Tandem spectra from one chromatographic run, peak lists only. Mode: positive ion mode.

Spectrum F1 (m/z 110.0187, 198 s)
99.013   44%, 100.966   10%, 110.019   100%.

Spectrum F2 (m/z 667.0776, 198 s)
229.968   8%, 311.963   9%, 461.141   8%, 478.014   8%, 540.017   9%, 622.027   100%, 623.041   11%, 624.040   11%, 624.079   7%, 646.379   8%.

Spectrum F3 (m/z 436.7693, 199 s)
89.060   74%, 133.086   100%, 177.114   69%, 178.112   22%, 199.122   22%, 210.112   20%, 221.139   33%, 243.151   30%, 428.259   32%, 435.215   33%.

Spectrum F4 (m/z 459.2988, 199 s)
133.090   52%, 195.124   58%, 264.150   46%, 280.036   48%, 325.727   100%, 351.715   48%, 421.085   45%, 421.709   65%, 451.287   47%, 457.234   50%.

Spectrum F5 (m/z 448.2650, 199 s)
133.090   86%, 177.109   51%, 210.111   100%, 221.138   55%, 298.165   57%, 429.273   67%, 439.252   56%, 439.761   55%, 446.200   50%, 448.263   55%.

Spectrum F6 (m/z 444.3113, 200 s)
89.061   24%, 133.084   69%, 235.082   21%, 240.969   21%, 325.274   24%, 427.228   26%, 427.294   100%, 428.310   28%, 442.318   22%, 444.311   45%.

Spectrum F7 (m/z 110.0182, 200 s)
89.478   2%, 89.503   21%, 89.689   6%, 98.509   100%.

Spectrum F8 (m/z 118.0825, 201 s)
91.055   23%, 118.086   100%.

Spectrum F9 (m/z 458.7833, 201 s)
89.059   100%, 133.087   72%, 144.075   11%, 146.092   11%, 177.113   52%, 211.115   11%, 219.124   18%, 221.133   12%, 256.117   12%, 397.244   12%.

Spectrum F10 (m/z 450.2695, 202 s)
89.060   79%, 133.088   42%, 161.116   34%, 177.113   100%, 193.049   32%, 219.119   27%, 222.143   21%, 228.122   23%, 239.149   30%, 450.274   44%.

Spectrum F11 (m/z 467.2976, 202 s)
107.076   28%, 133.086   100%, 177.110   66%, 195.117   27%, 254.134   27%, 450.276   54%, 458.785   61%, 459.289   56%, 461.268   44%, 461.768   35%.

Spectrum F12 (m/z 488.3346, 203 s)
133.086   48%, 177.106   69%, 471.312   64%, 472.297   41%, 472.788   58%, 480.798   100%, 481.298   36%, 481.800   38%, 483.271   33%, 488.339   69%.

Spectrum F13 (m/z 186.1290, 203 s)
127.094   20%, 128.953   19%, 143.961   15%, 145.105   48%, 145.927   17%, 159.970   13%, 163.114   26%, 170.159   7%, 181.146   12%, 186.125   100%.

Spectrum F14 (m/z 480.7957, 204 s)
89.058   31%, 133.085   100%, 135.106   22%, 177.109   21%, 199.122   38%, 221.134   67%, 221.163   22%, 275.087   18%, 309.181   29%, 415.250   22%.

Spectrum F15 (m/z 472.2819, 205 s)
89.060   79%, 131.068   25%, 133.084   51%, 133.130   38%, 177.109   100%, 193.050   25%, 199.123   38%, 237.073   37%, 309.187   29%, 414.275   24%.

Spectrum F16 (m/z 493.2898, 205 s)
133.087   25%, 177.109   22%, 193.048   100%, 237.073   43%, 238.073   15%, 281.100   22%, 457.202   15%, 475.219   89%, 476.218   24%, 483.274   26%.

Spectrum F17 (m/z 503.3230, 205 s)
89.058   100%, 133.082   52%, 177.104   68%, 249.142   31%, 265.160   32%, 357.032   25%, 440.738   28%, 466.173   28%, 499.342   39%, 501.254   30%.

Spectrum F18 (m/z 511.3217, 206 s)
89.059   40%, 133.086   94%, 134.085   29%, 177.110   100%, 221.133   32%, 480.803   31%, 494.310   28%, 502.811   35%, 503.314   39%, 505.288   41%.

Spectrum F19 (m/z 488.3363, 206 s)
89.060   48%, 103.041   27%, 117.094   24%, 147.098   21%, 177.113   31%, 190.115   22%, 191.125   22%, 237.120   24%, 471.318   100%, 488.342   31%.

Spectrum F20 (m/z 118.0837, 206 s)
91.074   6%, 101.024   9%, 118.086   100%.

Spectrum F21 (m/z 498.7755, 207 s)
198.044   26%, 221.130   27%, 228.068   29%, 283.180   24%, 301.024   28%, 305.164   44%, 322.063   44%, 361.004   25%, 488.293   29%, 497.206   100%.

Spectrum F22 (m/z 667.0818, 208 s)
156.069   13%, 225.968   16%, 228.907   13%, 317.281   17%, 333.062   23%, 445.999   13%, 477.972   15%, 622.023   100%, 656.991   13%, 665.082   13%.

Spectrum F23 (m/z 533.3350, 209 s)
89.061   37%, 133.084   100%, 177.113   63%, 193.052   52%, 237.074   50%, 519.240   72%, 524.824   33%, 527.303   26%, 527.801   45%, 533.338   39%.

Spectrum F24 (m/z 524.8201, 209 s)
89.060   36%, 133.088   35%, 177.111   100%, 265.162   25%, 276.157   20%, 339.196   22%, 461.201   21%, 516.307   20%, 523.264   61%, 524.820   33%.

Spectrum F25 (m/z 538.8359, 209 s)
133.087   40%, 177.112   30%, 193.049   72%, 228.126   37%, 237.070   33%, 333.060   100%, 519.246   26%, 527.802   24%, 536.272   40%, 537.334   65%.

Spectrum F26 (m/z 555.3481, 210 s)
89.059   63%, 133.086   97%, 177.111   35%, 265.161   35%, 287.176   32%, 538.331   26%, 546.836   87%, 549.312   23%, 549.820   27%, 555.353   100%.

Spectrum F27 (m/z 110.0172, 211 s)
98.513   100%, 99.802   12%.

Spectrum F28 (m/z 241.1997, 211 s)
121.102   5%, 123.100   6%, 123.121   17%, 124.120   11%, 140.143   10%, 141.145   10%, 155.105   10%, 241.202   100%.

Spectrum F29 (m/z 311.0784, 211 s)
86.104   14%, 124.930   17%, 129.067   13%, 156.081   15%, 173.055   16%, 245.095   15%, 247.128   18%, 249.897   12%, 265.082   15%, 311.076   100%.

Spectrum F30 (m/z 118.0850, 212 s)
108.951   11%, 118.086   100%.

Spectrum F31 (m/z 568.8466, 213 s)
89.058   50%, 131.069   35%, 133.085   100%, 177.111   57%, 228.120   60%, 287.183   36%, 295.690   42%, 344.182   56%, 560.334   33%, 567.294   53%.

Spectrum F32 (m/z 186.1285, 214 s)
97.066   26%, 102.038   27%, 124.960   16%, 139.976   21%, 145.106   20%, 146.098   12%, 163.112   55%, 164.118   16%, 181.124   17%, 186.130   100%.

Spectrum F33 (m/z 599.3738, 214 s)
89.060   43%, 133.085   70%, 177.114   80%, 309.189   24%, 590.862   60%, 590.895   55%, 591.366   58%, 592.371   25%, 593.344   33%, 599.377   100%.

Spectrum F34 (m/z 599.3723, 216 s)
87.043   25%, 103.043   28%, 122.063   28%, 129.098   28%, 133.087   100%, 181.009   26%, 221.138   29%, 349.164   25%, 533.134   29%, 599.379   33%.

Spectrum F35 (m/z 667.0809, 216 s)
101.058   8%, 129.100   8%, 147.066   13%, 238.017   7%, 256.941   7%, 283.972   7%, 497.181   7%, 622.033   100%, 623.035   8%, 664.438   11%.

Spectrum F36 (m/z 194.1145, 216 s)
107.950   43%, 152.062   81%, 167.105   100%, 176.146   68%.

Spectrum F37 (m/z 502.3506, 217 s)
133.088   17%, 177.109   27%, 199.124   21%, 251.170   21%, 267.190   16%, 279.946   15%, 295.034   15%, 469.243   16%, 485.320   33%, 502.356   100%.

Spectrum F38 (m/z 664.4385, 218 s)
133.086   34%, 290.930   14%, 519.395   16%, 540.001   17%, 549.549   17%, 558.009   15%, 595.303   14%, 622.030   100%, 662.445   14%, 664.442   27%.

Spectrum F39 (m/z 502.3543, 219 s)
154.054   67%, 184.118   60%, 191.136   54%, 228.117   94%, 307.207   43%, 359.198   43%, 420.766   66%, 453.684   48%, 485.334   100%, 500.341   48%.

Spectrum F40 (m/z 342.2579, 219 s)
123.112   61%, 163.072   100%, 172.954   56%, 177.088   51%, 185.092   55%, 216.970   51%, 218.139   17%, 239.035   66%, 261.145   61%.

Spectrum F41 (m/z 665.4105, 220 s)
89.059   37%, 133.087   100%, 177.116   24%, 622.032   87%, 622.073   39%, 651.325   29%, 656.906   44%, 657.418   45%, 657.902   31%, 665.420   85%.

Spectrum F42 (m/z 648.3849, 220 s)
89.059   64%, 121.040   38%, 177.110   100%, 207.131   42%, 277.111   44%, 287.194   38%, 370.947   38%, 405.182   64%, 584.305   40%, 646.736   50%.

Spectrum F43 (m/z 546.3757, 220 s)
101.060   99%, 205.140   77%, 261.053   76%, 298.730   77%, 320.016   77%, 337.225   76%, 387.054   75%, 526.987   88%, 529.364   76%, 539.355   100%.

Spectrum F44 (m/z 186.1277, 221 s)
100.107   9%, 117.970   9%, 121.091   8%, 143.933   11%, 145.105   56%, 146.101   10%, 162.000   8%, 163.112   63%, 163.941   10%, 186.130   100%.

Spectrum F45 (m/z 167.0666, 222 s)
84.960   55%, 95.048   32%, 121.030   100%, 125.987   21%, 126.989   28%, 139.015   48%, 139.045   39%.

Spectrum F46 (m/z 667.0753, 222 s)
113.060   8%, 133.087   11%, 233.114   7%, 337.212   6%, 373.000   7%, 622.028   100%, 623.033   10%, 650.538   7%, 657.405   8%, 664.445   6%.

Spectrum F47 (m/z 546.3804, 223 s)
80.992   23%, 115.084   27%, 133.085   26%, 263.186   32%, 299.147   22%, 342.209   26%, 499.166   23%, 529.343   50%, 543.478   31%, 546.383   100%.

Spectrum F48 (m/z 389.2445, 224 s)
133.081   17%, 135.092   20%, 149.101   17%, 177.106   6%, 193.046   20%, 211.044   16%, 221.142   25%, 311.230   12%, 387.208   4%, 389.246   100%.

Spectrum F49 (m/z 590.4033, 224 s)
228.146   24%, 263.168   36%, 383.165   21%, 520.492   21%, 557.634   26%, 564.826   24%, 573.393   84%, 579.978   25%, 588.419   26%, 590.411   100%.

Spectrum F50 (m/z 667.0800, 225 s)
125.021   14%, 135.094   15%, 221.118   19%, 244.090   14%, 264.189   13%, 561.946   15%, 622.030   100%, 622.107   14%, 623.040   40%, 664.347   13%.

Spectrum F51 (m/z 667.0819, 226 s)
168.103   17%, 191.970   12%, 256.108   14%, 383.203   13%, 410.231   14%, 455.054   11%, 540.009   30%, 622.032   100%, 637.170   13%, 665.051   12%.

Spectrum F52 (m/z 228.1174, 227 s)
186.953   13%, 211.127   21%, 228.118   100%.

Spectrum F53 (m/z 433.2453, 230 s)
109.062   37%, 133.084   51%, 193.049   56%, 222.999   42%, 228.119   60%, 229.121   100%, 232.101   35%, 314.699   34%, 381.253   32%, 416.189   32%.

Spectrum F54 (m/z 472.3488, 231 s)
103.081   27%, 118.975   37%, 133.085   60%, 228.117   88%, 250.158   37%, 311.176   31%, 455.332   55%, 464.814   30%, 465.816   29%, 472.347   100%.

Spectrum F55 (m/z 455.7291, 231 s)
89.060   46%, 133.085   49%, 177.109   100%, 182.120   61%, 193.052   93%, 214.134   47%, 227.083   43%, 229.147   57%, 263.185   45%, 307.107   47%.

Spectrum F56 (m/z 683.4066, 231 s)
203.115   56%, 207.098   56%, 241.079   64%, 354.210   60%, 373.193   71%, 475.827   73%, 582.338   88%, 631.937   100%, 667.580   83%, 680.030   97%.

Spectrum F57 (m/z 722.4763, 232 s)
133.083   20%, 318.012   22%, 352.934   25%, 357.215   21%, 469.295   20%, 563.367   19%, 681.353   37%, 696.614   21%, 719.792   45%, 722.482   100%.

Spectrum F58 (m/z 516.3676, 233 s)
144.073   36%, 161.114   24%, 183.138   24%, 228.119   84%, 267.167   24%, 338.108   35%, 368.714   33%, 383.001   35%, 499.345   74%, 516.365   100%.

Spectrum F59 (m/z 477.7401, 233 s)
124.082   27%, 133.084   39%, 149.043   28%, 193.049   100%, 218.100   24%, 219.136   32%, 304.191   25%, 458.285   27%, 469.736   25%, 477.747   27%.

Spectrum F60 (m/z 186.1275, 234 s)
113.964   6%, 117.986   6%, 127.091   12%, 142.992   7%, 145.102   37%, 146.133   10%, 163.114   69%, 164.118   14%, 181.127   7%, 186.130   100%.

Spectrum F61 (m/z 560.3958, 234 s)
178.110   21%, 228.125   35%, 261.217   21%, 269.081   24%, 293.132   20%, 309.022   21%, 356.161   27%, 363.858   22%, 443.294   24%, 560.402   100%.

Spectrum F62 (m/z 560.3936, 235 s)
93.068   21%, 103.073   35%, 121.103   30%, 205.145   37%, 228.117   24%, 536.798   20%, 543.368   41%, 544.376   21%, 558.396   20%, 560.395   100%.

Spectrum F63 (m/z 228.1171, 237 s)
135.947   9%, 139.111   5%, 145.017   7%, 163.939   11%, 177.938   3%, 186.954   5%, 211.132   7%, 213.833   5%, 219.080   9%, 228.119   100%.

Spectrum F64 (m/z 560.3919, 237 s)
133.082   57%, 161.116   63%, 171.064   66%, 177.098   60%, 205.174   63%, 221.139   57%, 361.146   59%, 375.160   68%, 507.279   58%, 543.359   100%.

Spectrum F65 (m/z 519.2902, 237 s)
117.093   34%, 193.045   100%, 228.119   23%, 237.076   58%, 262.101   20%, 284.163   26%, 327.146   27%, 345.123   25%, 406.163   21%, 500.032   23%.

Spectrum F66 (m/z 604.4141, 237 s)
169.063   83%, 177.112   100%, 194.055   57%, 197.116   80%, 263.161   63%, 309.194   72%, 500.688   65%, 503.768   63%, 587.339   58%, 587.409   71%.

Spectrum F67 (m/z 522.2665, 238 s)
131.087   19%, 133.083   75%, 149.024   31%, 177.114   21%, 188.096   23%, 193.049   100%, 237.073   31%, 285.150   27%, 338.104   21%, 383.266   20%.

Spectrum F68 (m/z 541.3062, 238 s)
133.087   58%, 155.102   22%, 177.116   54%, 193.048   100%, 221.138   73%, 237.081   26%, 325.664   24%, 498.505   28%, 532.830   29%, 533.285   25%.

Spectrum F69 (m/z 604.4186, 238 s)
103.082   61%, 133.087   82%, 221.135   74%, 296.030   55%, 357.157   52%, 399.200   59%, 422.914   53%, 477.013   54%, 556.606   69%, 587.398   100%.

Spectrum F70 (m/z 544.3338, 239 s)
133.085   33%, 193.048   100%, 206.104   17%, 237.075   81%, 243.151   19%, 266.170   19%, 305.169   17%, 481.232   17%, 498.483   18%, 510.554   23%.

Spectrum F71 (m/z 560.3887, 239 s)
87.046   56%, 147.100   40%, 193.048   100%, 219.157   28%, 281.180   31%, 507.874   28%, 520.956   31%, 554.818   34%, 558.388   36%, 560.388   91%.

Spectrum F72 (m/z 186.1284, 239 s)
89.040   9%, 99.062   19%, 127.092   12%, 145.103   36%, 146.106   11%, 163.113   74%, 164.116   8%, 167.105   9%, 181.129   20%, 186.131   100%.

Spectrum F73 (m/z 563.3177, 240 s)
145.086   40%, 162.103   34%, 181.081   32%, 193.047   100%, 194.048   41%, 237.074   49%, 283.169   73%, 411.304   35%, 469.054   42%, 557.289   34%.

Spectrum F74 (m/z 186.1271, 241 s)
99.055   11%, 127.109   9%, 143.091   10%, 145.105   47%, 145.927   8%, 146.099   9%, 163.112   100%, 167.141   13%, 168.156   11%, 186.130   85%.

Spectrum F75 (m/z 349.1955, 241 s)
133.081   30%, 159.115   28%, 185.131   29%, 245.153   32%, 257.184   100%, 285.184   50%, 287.193   30%, 331.186   40%, 333.206   39%, 349.199   85%.

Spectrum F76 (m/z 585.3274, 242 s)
89.062   32%, 174.071   41%, 193.050   100%, 229.948   32%, 243.147   32%, 296.271   30%, 358.167   32%, 566.215   31%, 576.820   61%, 579.821   37%.

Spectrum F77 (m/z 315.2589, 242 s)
212.199   100%, 213.201   14%, 216.025   20%, 258.865   16%, 268.095   14%, 279.124   15%, 281.056   12%, 298.271   13%, 299.196   36%, 313.329   14%.

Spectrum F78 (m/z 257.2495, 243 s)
103.076   87%, 103.120   96%, 119.091   52%, 152.994   31%, 173.080   76%, 175.964   40%, 188.969   54%, 215.205   100%, 239.168   53%.

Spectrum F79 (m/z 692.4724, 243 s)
117.091   58%, 216.115   62%, 278.078   57%, 447.060   62%, 452.248   82%, 486.076   75%, 504.745   74%, 545.135   83%, 675.454   100%, 689.391   65%.

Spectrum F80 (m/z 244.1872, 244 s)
95.085   3%, 163.145   12%, 180.180   2%, 198.187   4%, 208.167   3%, 209.153   2%, 211.079   3%, 226.177   100%, 227.181   12%, 244.186   5%.

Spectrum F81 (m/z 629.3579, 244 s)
89.060   79%, 110.036   56%, 176.108   54%, 193.047   100%, 209.094   47%, 221.147   56%, 237.075   46%, 271.165   54%, 281.102   90%, 369.157   55%.

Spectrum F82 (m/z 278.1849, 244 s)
91.054   14%, 105.070   12%, 117.070   22%, 191.085   40%, 192.089   11%, 204.089   14%, 205.100   12%, 218.108   23%, 233.131   100%, 234.135   16%.

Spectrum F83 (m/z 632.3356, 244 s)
193.050   100%, 219.119   21%, 237.076   36%, 278.190   28%, 281.103   19%, 363.169   16%, 454.160   17%, 480.207   18%, 557.304   22%, 630.281   23%.

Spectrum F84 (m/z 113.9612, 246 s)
92.998   100%.

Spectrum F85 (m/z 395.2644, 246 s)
105.070   11%, 118.088   100%, 176.981   13%, 186.123   13%, 206.062   11%, 229.119   12%, 247.092   13%, 325.253   14%, 375.223   13%, 382.798   13%.

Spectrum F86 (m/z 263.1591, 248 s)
137.104   17%, 143.092   14%, 165.970   20%, 180.977   22%, 217.161   23%, 217.257   30%, 218.154   16%, 227.179   19%, 238.058   13%, 263.160   100%.

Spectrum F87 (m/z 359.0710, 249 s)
149.028   6%, 171.111   4%, 177.111   5%, 192.984   5%, 193.049   100%, 194.051   6%, 232.033   5%, 297.052   5%, 316.199   4%, 341.062   23%.

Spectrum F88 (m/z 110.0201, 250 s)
78.001   73%, 87.004   83%, 90.009   77%, 110.020   100%.

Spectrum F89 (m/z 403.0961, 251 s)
193.047   71%, 194.051   14%, 233.082   10%, 237.075   52%, 312.010   9%, 319.173   10%, 341.065   100%, 359.076   29%, 385.092   94%, 386.090   16%.

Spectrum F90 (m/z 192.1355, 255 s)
119.050   28%, 131.001   8%, 149.935   6%, 167.974   7%, 192.138   100%.

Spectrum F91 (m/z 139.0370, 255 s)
95.051   22%, 139.039   100%.

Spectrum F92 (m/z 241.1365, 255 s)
115.962   100%, 139.040   93%, 147.116   100%, 227.097   78%.

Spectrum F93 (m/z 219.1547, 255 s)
123.121   6%, 127.110   41%, 145.119   18%, 201.147   100%, 201.192   6%, 208.859   2%.

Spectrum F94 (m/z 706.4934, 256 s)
120.079   22%, 133.085   37%, 191.124   28%, 201.143   24%, 276.129   23%, 504.969   23%, 690.489   23%, 698.048   45%, 704.976   41%, 706.493   100%.

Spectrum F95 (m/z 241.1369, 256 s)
205.118   10%, 241.139   100%.

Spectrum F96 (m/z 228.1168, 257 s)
147.120   9%, 169.979   11%, 228.119   100%.

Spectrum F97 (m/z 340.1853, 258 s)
269.193   28%, 287.194   38%, 296.095   27%, 299.146   50%, 299.163   100%, 299.221   43%, 300.169   56%, 317.176   28%, 321.204   51%, 340.184   77%.

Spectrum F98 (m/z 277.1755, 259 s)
121.064   6%, 123.080   9%, 131.086   4%, 149.098   12%, 213.160   6%, 231.176   33%, 232.175   5%, 259.170   17%, 275.162   5%, 277.179   100%.

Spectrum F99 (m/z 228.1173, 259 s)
153.126   16%, 206.977   9%, 228.121   100%.

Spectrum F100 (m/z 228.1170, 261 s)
96.939   6%, 128.954   10%, 135.045   8%, 139.885   2%, 172.930   14%, 185.984   6%, 188.056   8%, 193.162   9%, 228.121   100%.

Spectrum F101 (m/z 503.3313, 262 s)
131.071   15%, 133.085   60%, 170.087   14%, 175.085   16%, 193.053   19%, 203.139   15%, 228.116   14%, 249.146   14%, 451.169   18%, 503.335   100%.

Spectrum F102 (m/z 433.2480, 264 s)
191.030   12%, 228.117   100%, 245.142   13%, 255.249   19%, 300.912   16%, 303.106   15%, 327.138   18%, 359.131   16%, 390.201   12%, 394.175   13%.

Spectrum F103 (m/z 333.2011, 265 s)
182.056   35%, 187.146   32%, 257.196   28%, 269.115   32%, 269.190   46%, 304.202   35%, 315.196   100%, 316.198   27%, 317.203   56%, 331.194   31%.

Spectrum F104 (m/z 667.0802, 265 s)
133.090   16%, 178.092   17%, 210.115   18%, 341.061   20%, 385.093   35%, 429.122   15%, 540.018   18%, 622.023   100%, 623.044   18%, 657.360   15%.

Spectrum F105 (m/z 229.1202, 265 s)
95.088   100%, 147.165   16%, 163.939   30%, 187.949   15%, 188.961   33%, 193.158   35%, 211.132   40%, 212.161   28%, 223.899   29%, 229.124   75%.

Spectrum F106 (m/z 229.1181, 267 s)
109.064   89%, 109.099   53%, 115.077   51%, 133.099   54%, 186.951   46%, 193.164   100%, 211.176   84%.

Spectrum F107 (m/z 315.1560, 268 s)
187.070   100%, 192.971   38%, 209.126   32%, 225.093   30%, 239.136   40%, 253.194   26%, 255.209   27%, 263.180   30%, 273.840   33%, 313.119   47%.

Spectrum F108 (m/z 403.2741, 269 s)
226.216   19%, 227.219   6%, 270.241   100%, 271.241   19%, 284.221   3%, 285.220   1%, 296.035   1%, 343.183   1%, 360.225   2%, 403.280   18%.

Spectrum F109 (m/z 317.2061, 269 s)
123.114   43%, 189.127   21%, 197.133   27%, 211.145   29%, 253.194   100%, 257.157   28%, 271.209   52%, 299.200   47%, 301.215   28%, 315.162   22%.

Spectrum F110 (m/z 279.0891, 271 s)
149.028   12%, 167.030   11%, 183.134   16%, 191.083   17%, 193.900   12%, 201.049   34%, 215.089   11%, 233.186   11%, 277.139   12%, 279.092   100%.

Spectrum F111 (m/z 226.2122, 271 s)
117.978   8%, 128.950   11%, 135.870   7%, 141.959   7%, 142.958   9%, 184.980   6%, 226.215   100%.

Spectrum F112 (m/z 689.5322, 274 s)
117.062   17%, 189.111   15%, 226.110   17%, 226.218   76%, 316.168   17%, 345.274   100%, 346.268   24%, 575.789   17%, 620.656   16%, 627.684   16%.

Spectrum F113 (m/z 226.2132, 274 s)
110.093   22%, 125.062   48%, 184.986   61%, 186.955   100%.

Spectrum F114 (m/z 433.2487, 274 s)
87.044   14%, 159.027   12%, 228.120   100%, 228.156   15%, 229.141   22%, 255.167   16%, 354.201   12%, 355.207   15%, 394.762   12%, 399.180   30%.

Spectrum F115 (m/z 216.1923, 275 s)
133.060   15%, 155.115   3%, 198.184   27%, 199.169   17%, 216.195   100%.

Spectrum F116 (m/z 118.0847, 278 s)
108.915   3%, 118.087   100%.

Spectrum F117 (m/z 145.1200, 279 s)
89.059   20%, 101.057   16%, 145.122   100%.

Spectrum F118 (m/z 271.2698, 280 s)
100.115   80%, 143.996   71%, 179.094   91%, 205.036   36%, 213.034   48%, 234.953   47%, 240.225   100%, 241.234   98%, 254.289   64%, 269.257   64%.

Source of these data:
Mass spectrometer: maXis
Study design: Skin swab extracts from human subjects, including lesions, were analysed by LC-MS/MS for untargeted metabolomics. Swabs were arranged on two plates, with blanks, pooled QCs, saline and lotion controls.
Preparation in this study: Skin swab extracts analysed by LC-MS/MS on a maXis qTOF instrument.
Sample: run type: pooled QC
Study: skin swabs
